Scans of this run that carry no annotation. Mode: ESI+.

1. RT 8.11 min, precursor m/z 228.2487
51.023:391, 101.986:308, 109.099:368, 116.972:308, 121.099:308, 134.924:421, 145.819:293, 145.965:316, 158.960:338, 161.024:346,
162.002:406, 163.944:864, 185.119:428, 186.955:999, 187.114:473, 210.220:346, 222.993:293, 226.181:398

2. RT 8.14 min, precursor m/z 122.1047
102.016:286, 103.957:222, 104.961:222, 105.067:216, 106.066:637, 107.072:999, 108.079:210

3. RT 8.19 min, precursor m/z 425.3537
97.028:409, 98.034:418, 113.029:481, 128.044:400, 136.126:418, 157.049:463, 185.138:445, 220.931:527, 226.950:536, 275.262:445,
288.922:999, 303.264:418, 317.281:409, 338.146:427, 341.024:500, 360.869:481, 367.277:454, 407.315:654

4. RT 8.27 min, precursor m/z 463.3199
100.880:902, 127.149:920, 149.054:882, 212.181:784, 225.072:843, 256.960:999, 275.209:862, 317.182:803, 336.187:940, 356.305:960,
371.672:823, 397.268:843, 401.259:882, 420.294:803, 460.795:843, 461.073:784, 461.178:843, 461.355:823

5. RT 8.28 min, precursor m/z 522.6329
172.124:767, 174.056:767, 270.283:811, 270.308:999, 281.900:579, 315.861:637, 345.159:709, 372.732:637, 382.197:608, 387.269:608,
390.731:565, 432.430:695, 466.283:579, 474.288:695, 506.351:767, 520.350:565, 520.413:579, 520.826:797

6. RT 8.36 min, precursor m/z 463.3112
136.092:743, 141.964:589, 173.073:640, 241.101:717, 249.151:577, 267.119:653, 289.133:551, 318.256:525, 327.942:679, 359.867:628,
385.806:615, 396.296:602, 425.281:563, 428.718:756, 439.898:743, 452.304:602, 461.118:589, 463.315:999

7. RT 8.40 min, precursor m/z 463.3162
176.120:722, 177.131:482, 181.825:530, 191.951:506, 271.317:470, 329.099:482, 330.896:542, 336.128:566, 337.790:566, 339.193:999,
361.178:482, 361.267:494, 362.283:638, 385.708:506, 386.279:494, 445.403:578, 460.794:530, 461.739:494

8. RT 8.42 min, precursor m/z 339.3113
107.082:397, 111.076:451, 145.010:473, 162.986:387, 191.103:419, 209.116:387, 229.105:473, 242.924:397, 251.121:548, 279.912:430,
299.193:311, 302.132:397, 311.194:441, 315.189:387, 329.198:999, 337.235:258

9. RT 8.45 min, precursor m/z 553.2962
128.063:231, 147.996:231, 299.195:668, 300.201:481, 301.203:219, 375.865:275, 405.178:281, 415.850:287, 419.182:287, 421.183:243,
454.197:275, 462.355:225, 478.286:281, 482.277:318, 485.836:225, 550.257:269, 551.361:999, 551.599:225

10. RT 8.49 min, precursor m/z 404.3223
122.098:645, 131.087:615, 137.024:630, 148.069:769, 149.025:999, 203.146:769, 215.183:615, 224.962:692, 225.975:676, 240.147:738,
265.953:599, 303.282:630, 309.188:599, 339.050:738, 348.216:615, 363.258:707, 401.184:599, 401.295:599

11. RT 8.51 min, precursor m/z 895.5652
130.096:899, 135.999:713, 166.881:728, 226.953:999, 288.919:799, 325.231:771, 346.189:713, 349.045:671, 515.330:614, 566.893:842,
592.107:642, 608.880:600, 626.416:728, 687.938:642, 733.420:671, 742.398:614, 834.627:642, 859.237:785

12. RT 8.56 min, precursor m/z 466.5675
129.070:353, 151.109:444, 171.061:353, 189.052:374, 240.888:374, 242.280:353, 243.285:404, 243.956:545, 251.137:525, 257.257:374,
395.275:404, 397.300:605, 406.334:414, 423.235:999, 441.315:464, 459.366:494, 463.298:444, 464.313:605

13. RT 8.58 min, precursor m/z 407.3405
114.100:69, 127.146:72, 163.144:74, 210.091:65, 214.119:82, 250.882:65, 313.187:69, 317.235:77, 319.198:86, 336.279:77,
339.287:999, 340.287:170, 341.293:72, 342.305:64, 371.320:59, 404.287:67, 405.164:64, 405.336:86

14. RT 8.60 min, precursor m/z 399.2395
229.160:336, 254.900:362, 281.220:336, 291.095:354, 297.224:442, 299.162:354, 299.235:451, 308.213:362, 317.230:407, 339.287:999,
340.286:345, 355.240:389, 355.281:504, 359.237:380, 373.263:548, 379.275:389, 380.315:354, 382.316:345

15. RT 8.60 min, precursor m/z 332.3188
104.060:645, 105.072:999, 106.072:633, 122.095:560, 129.986:572, 131.085:633, 133.105:658, 145.096:609, 157.104:584, 172.122:609,
196.140:645, 233.156:609, 267.164:536, 270.178:658, 271.223:682, 274.183:536, 312.257:609, 313.253:536

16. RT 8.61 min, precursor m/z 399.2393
147.080:304, 149.020:437, 155.095:337, 230.995:417, 299.166:324, 299.227:999, 300.147:344, 309.184:311, 339.286:715, 340.284:404,
354.306:371, 355.247:734, 356.269:324, 356.827:298, 358.875:337, 373.262:523, 390.931:311, 397.208:337

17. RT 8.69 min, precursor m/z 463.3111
136.085:977, 158.962:821, 159.003:866, 189.964:777, 229.079:999, 274.876:799, 288.916:955, 365.217:911, 369.833:955, 395.335:977,
423.883:843, 425.347:911, 433.246:799, 455.323:821, 461.278:955

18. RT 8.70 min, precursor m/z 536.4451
127.041:590, 141.088:495, 183.056:438, 187.065:504, 194.117:428, 225.144:562, 226.131:695, 257.196:447, 268.128:533, 405.708:466,
450.329:562, 451.337:666, 471.190:457, 497.272:514, 515.225:466, 533.255:999, 533.355:723, 533.431:609

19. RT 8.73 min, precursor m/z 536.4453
125.135:217, 141.095:238, 169.047:200, 171.100:204, 175.113:200, 197.111:191, 206.112:395, 257.104:200, 287.170:238, 291.965:229,
397.212:212, 450.335:752, 451.339:999, 452.330:306, 458.965:242, 533.254:361, 534.258:387, 534.336:310

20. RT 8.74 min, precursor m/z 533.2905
158.962:289, 209.120:186, 219.056:145, 275.922:135, 363.178:145, 383.052:145, 397.220:154, 450.333:999, 451.171:145, 451.345:247,
452.178:135, 487.246:154, 489.268:141, 499.115:177, 500.216:263, 503.093:135, 515.242:190, 516.258:209

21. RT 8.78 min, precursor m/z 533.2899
173.076:121, 173.105:111, 193.093:135, 221.917:111, 292.193:125, 317.268:123, 361.266:130, 362.792:148, 444.234:118, 450.334:999,
451.336:239, 487.194:111, 497.344:125, 498.930:128, 507.276:125, 515.253:445, 516.248:157, 529.817:138

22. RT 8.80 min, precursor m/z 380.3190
120.094:468, 151.102:489, 155.083:967, 159.116:510, 161.057:572, 205.031:468, 217.155:531, 217.196:603, 230.143:437, 245.076:478,
253.100:468, 271.230:468, 295.197:999, 301.205:458, 302.888:426, 313.201:395, 331.221:489, 335.886:520

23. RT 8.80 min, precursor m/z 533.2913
238.151:291, 263.125:286, 297.191:333, 362.296:312, 427.193:318, 444.231:375, 450.334:505, 456.234:338, 461.239:344, 485.190:370,
500.223:661, 501.220:297, 502.227:380, 505.262:676, 515.246:999, 516.249:880, 517.283:318, 530.522:390

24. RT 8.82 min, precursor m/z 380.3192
125.126:243, 137.099:226, 213.863:259, 223.095:232, 226.946:226, 280.220:226, 281.237:248, 295.205:309, 301.213:398, 302.219:259,
313.203:999, 314.206:508, 331.220:497, 338.308:370, 342.235:282, 351.306:304, 362.815:265, 378.254:259

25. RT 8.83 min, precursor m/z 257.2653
95.102:679, 103.077:493, 111.112:586, 125.103:786, 135.120:533, 139.115:626, 145.120:999, 152.161:546, 154.079:480, 173.159:959,
185.152:733, 200.859:533, 201.181:546, 211.140:573, 215.200:626, 238.216:546, 251.075:546, 255.149:666

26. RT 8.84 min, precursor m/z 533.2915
237.138:58, 432.238:63, 444.233:70, 456.226:65, 457.241:73, 471.256:142, 473.235:61, 485.194:90, 486.205:62, 487.215:58,
487.253:88, 489.260:67, 500.221:254, 501.221:86, 505.257:126, 515.244:999, 516.249:453, 517.248:89

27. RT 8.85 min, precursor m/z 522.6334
172.115:369, 213.139:353, 218.148:469, 265.970:369, 268.328:315, 270.315:999, 291.881:323, 293.948:338, 426.835:346, 445.342:376,
453.340:346, 455.281:338, 467.333:346, 480.271:330, 487.819:376, 502.162:323, 520.379:392, 520.765:384

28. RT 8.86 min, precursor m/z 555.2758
207.035:83, 250.974:94, 257.251:79, 301.211:999, 302.216:172, 303.135:96, 331.211:200, 339.220:76, 371.103:253, 377.280:83,
413.854:84, 425.373:92, 537.221:112, 538.253:112, 551.362:133, 552.343:130, 553.254:185, 553.363:115

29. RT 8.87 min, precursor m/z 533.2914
439.262:73, 471.250:94, 478.271:76, 485.204:73, 486.203:67, 487.246:207, 488.220:115, 500.218:217, 501.224:262, 502.225:74,
505.256:178, 506.250:108, 515.244:999, 516.248:222, 517.262:88, 518.239:79, 531.354:80, 531.404:72

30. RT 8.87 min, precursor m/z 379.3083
137.141:518, 163.124:506, 167.924:582, 173.132:531, 241.826:658, 271.171:506, 295.192:607, 300.145:556, 301.213:999, 313.206:860,
316.167:481, 331.219:493, 334.279:721, 337.240:468, 365.295:544, 367.920:481, 377.129:696, 377.315:721

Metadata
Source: Cyanobacteria
Acquired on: maXis
Preparation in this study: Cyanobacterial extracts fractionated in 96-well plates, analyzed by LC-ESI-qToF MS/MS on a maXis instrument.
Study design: A library of chromatographic fractions from cyanobacteria collections was profiled by LC-MS/MS for molecular networking and natural product discovery. Runs are plate-well fractions plus DMSO and solvent blanks; no treatment comparison is designed.
Method: LC-ESI-qToF MS/MS, maXis
Study: Cyanobacteria
